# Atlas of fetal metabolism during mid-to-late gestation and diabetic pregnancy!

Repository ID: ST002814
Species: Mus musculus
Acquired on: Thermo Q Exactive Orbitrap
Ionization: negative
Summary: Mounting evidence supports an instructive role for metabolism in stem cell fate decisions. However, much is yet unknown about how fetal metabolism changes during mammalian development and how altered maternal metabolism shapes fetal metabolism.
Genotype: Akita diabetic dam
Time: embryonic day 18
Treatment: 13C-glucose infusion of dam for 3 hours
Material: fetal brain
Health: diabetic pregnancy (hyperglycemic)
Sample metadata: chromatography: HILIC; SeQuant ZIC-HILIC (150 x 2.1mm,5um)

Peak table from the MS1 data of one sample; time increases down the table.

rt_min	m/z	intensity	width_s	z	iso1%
0.49	126.091	8.0e3	24	-	-
0.55	182.895	3.3e4	24	-	-
0.55	83.023	1.2e4	27	-	-
0.55	454.003	8.3e3	37	-	-
0.60	166.030	2.5e4	51	-	-
0.66	184.985	1.4e4	24	-	-
0.89	182.956	7.0e4	30	-	-
0.89	182.930	4.1e4	37	-	-
0.89	79.955	4.0e4	67	-	-
0.89	166.067	1.1e4	30	-	-
0.89	186.932	8.3e3	24	-	-
0.94	182.997	2.4e4	20	-	-
0.94	166.047	2.0e4	27	-	-
1.00	166.064	1.6e4	34	-	-
1.05	99.007	9.5e3	47	-	-
1.11	315.053	7.9e3	20	-	-
1.17	94.991	1.1e4	41	-	-
1.17	166.038	1.1e4	37	-	-
1.17	74.992	8.6e3	17	-	-
1.38	182.987	8.5e4	95	-	-
1.38	819.515	8.0e4	12	-	-
1.43	788.515	2.0e5	17	1	51
1.43	806.493	1.8e5	11	-	-
1.43	760.513	1.6e5	23	-	-
1.43	367.356	1.2e5	20	-	-
1.43	486.166	1.1e5	20	-	-
1.43	722.509	1.1e5	29	-	-
1.48	894.579	1.5e5	23	-	-
1.48	555.270	1.4e5	23	-	-
1.48	864.535	1.4e5	20	1	78
1.48	486.400	1.3e5	17	-	-
1.48	774.539	1.3e5	23	-	-
1.48	428.206	1.1e5	23	-	-
1.48	331.263	1.0e5	20	-	-
1.48	716.520	8.8e4	26	-	-
1.48	121.572	8.4e4	15	-	-
1.48	183.009	8.2e4	20	-	-
1.48	184.955	7.1e4	29	-	-
1.48	136.821	6.8e4	20	-	-
1.48	557.501	6.4e4	15	-	-
